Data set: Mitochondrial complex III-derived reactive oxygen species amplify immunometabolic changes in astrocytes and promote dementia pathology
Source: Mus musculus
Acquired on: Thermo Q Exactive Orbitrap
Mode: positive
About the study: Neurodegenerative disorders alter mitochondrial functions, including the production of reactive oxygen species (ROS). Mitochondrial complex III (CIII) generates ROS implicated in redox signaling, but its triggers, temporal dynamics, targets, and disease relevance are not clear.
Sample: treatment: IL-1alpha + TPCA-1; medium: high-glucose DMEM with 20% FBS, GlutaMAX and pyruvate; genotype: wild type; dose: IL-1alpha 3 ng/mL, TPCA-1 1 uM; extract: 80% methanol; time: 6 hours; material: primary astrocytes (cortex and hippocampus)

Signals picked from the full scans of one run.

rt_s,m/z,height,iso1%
10,83.060,3.1e6,-
18,81.045,1.6e6,-
21,85.076,5.2e5,-
24,81.045,1.7e6,-
32,81.045,1.7e6,-
33,83.060,4.0e6,-
45,74.060,4.6e5,-
48,83.060,4.7e6,-
49,98.071,6.1e5,4
49,101.071,5.7e5,-
49,85.076,4.5e5,-
53,83.060,4.0e6,-
65,85.076,7.1e5,-
69,83.060,4.2e6,-
78,83.060,3.7e6,-
89,83.060,3.9e6,-
102,553.389,5.9e5,28
103,589.460,2.0e6,36
103,680.479,9.3e5,46
103,663.452,7.6e5,43
103,721.506,4.6e5,53
104,531.407,1.1e7,34
104,576.465,9.9e5,38
106,83.060,8.1e6,5
106,391.283,3.1e6,26
107,808.583,1.0e7,52
107,806.567,4.1e6,48
107,780.552,2.4e6,47
107,832.583,1.4e6,50
107,794.566,6.1e5,51
107,750.540,6.0e5,46
107,792.588,5.2e5,47
107,98.071,5.1e5,-
107,790.535,4.4e5,52
108,760.583,1.2e7,47
108,782.567,1.0e7,49
108,732.552,9.3e6,46
108,810.597,5.5e6,48
108,758.568,4.5e6,46
108,786.599,2.6e6,51
108,730.537,2.1e6,44
108,834.598,1.5e6,55
108,836.613,1.1e6,52
108,704.521,9.3e5,42
108,746.568,8.6e5,51
108,794.603,7.7e5,54
108,804.551,7.4e5,46
108,756.552,7.1e5,53
108,766.536,6.9e5,54
108,766.573,6.9e5,54
108,754.536,6.7e5,47
108,768.588,5.4e5,45
108,84.508,5.1e5,-
108,830.567,5.0e5,61
109,706.537,1.6e6,38
109,768.551,9.1e5,44
109,718.536,5.4e5,45
109,112.087,4.7e5,-
113,703.573,1.7e6,46
113,701.558,7.5e5,42
114,414.284,9.5e5,21
116,83.060,7.6e6,-
129,426.357,1.2e6,28
130,98.071,5.1e5,-
131,524.370,3.4e6,29
131,400.341,1.2e6,27
131,544.339,8.0e5,31
132,522.355,2.5e6,29
132,398.326,6.4e5,25
135,496.339,6.1e6,27
137,494.323,6.1e5,32
150,83.060,5.9e6,-
158,114.091,1.2e6,-
159,195.122,6.5e5,9
161,81.045,1.8e6,-
174,244.190,5.8e5,12
174,151.096,5.6e5,-
178,247.166,1.0e6,13
179,79.021,5.0e5,-
179,74.060,4.4e5,-
183,81.017,8.5e5,-
187,81.017,4.0e6,-
188,79.021,7.2e7,-
190,79.021,9.3e7,-
190,80.020,9.5e5,-
192,202.038,5.3e5,-
193,79.021,1.1e8,-
194,120.048,6.9e6,5
194,95.060,8.0e5,-
196,157.035,1.1e6,5
196,80.020,1.1e6,-
198,79.021,1.1e8,2
199,124.087,6.4e5,-
202,79.021,1.1e8,-
203,123.055,1.1e7,7
203,114.091,1.1e6,-
212,83.060,3.7e6,-
231,79.021,1.3e7,-
233,83.060,4.8e6,-
236,81.045,1.7e6,-
245,81.045,1.8e6,-
247,83.060,5.0e6,-
250,170.081,1.5e7,8
252,83.060,5.0e6,-
252,152.070,1.2e6,10
260,79.021,4.7e6,-
262,95.060,7.3e5,-
263,81.045,1.8e6,-
266,355.063,9.6e5,21
270,81.045,1.7e6,-
271,246.169,1.5e6,13
275,79.021,3.4e6,-
284,130.159,3.2e6,9
288,79.021,2.7e6,-
290,81.045,1.7e6,-
298,83.060,4.8e6,-
310,232.154,2.4e6,12
315,81.045,1.7e6,-
320,112.087,9.3e5,-
320,101.071,5.2e5,-
320,137.082,5.0e5,-
321,124.087,1.0e6,-
321,247.166,6.6e5,12
344,114.066,3.4e7,0
344,227.125,2.5e6,9
344,136.048,1.7e6,4
344,115.069,1.5e6,2
344,172.119,1.4e6,7
351,83.060,3.5e6,-
353,98.071,1.2e6,5
354,247.003,4.7e5,-
355,146.117,1.7e6,7
358,114.091,7.7e5,-
358,206.027,5.6e5,-
359,218.138,9.2e6,11
362,158.117,4.2e6,9
362,216.170,4.9e5,11
364,197.000,4.9e5,-
370,189.073,2.3e6,7
376,165.051,7.9e6,-
376,83.060,3.3e6,-
380,137.046,3.6e6,6
380,159.028,1.5e6,5
385,203.062,5.6e5,11
387,184.056,8.8e5,-
387,225.083,5.1e5,12
393,167.048,1.2e6,-
394,167.089,2.4e6,-
396,144.102,1.4e6,8
398,262.164,1.4e6,14
398,311.084,4.9e5,20
400,83.060,3.8e6,-
400,166.078,6.9e5,-
402,118.065,1.0e6,8
402,190.086,6.7e5,-
402,144.080,6.1e5,12
402,540.195,4.9e5,42
402,234.076,4.4e5,8
403,166.086,1.1e8,10
403,120.081,2.8e7,9
403,165.051,9.3e6,-
403,83.060,4.5e6,-
403,207.112,1.8e6,12
403,289.102,1.3e6,20
403,518.212,9.9e5,43
403,210.050,6.2e5,12
403,149.059,5.4e5,10
403,394.160,5.3e5,25
403,413.155,4.5e5,36
405,86.096,5.2e5,-
407,132.102,1.3e7,-
407,83.060,4.1e6,-
407,166.092,4.9e5,-
408,121.084,1.6e6,-
413,106.086,1.4e6,6
413,132.095,4.8e5,-
414,86.096,1.2e7,-
414,104.070,4.9e5,-
415,86.096,1.1e7,-
415,173.128,2.3e6,10
415,132.106,7.8e5,9
416,204.123,6.6e7,10
416,345.186,1.3e6,22
418,132.102,1.5e8,0
418,133.105,1.1e7,3
418,416.259,1.0e6,31
418,98.071,1.0e6,-
418,114.091,8.4e5,-
418,326.191,7.1e5,21
419,255.118,2.7e6,14
419,81.045,1.2e6,-
419,130.086,8.0e5,7
420,132.096,1.0e6,-
421,86.096,1.1e7,6
427,118.086,9.0e7,0
427,176.139,1.0e7,8
427,119.089,5.1e6,2
427,140.068,1.4e6,7
427,79.021,8.9e5,-
427,114.091,8.6e5,-
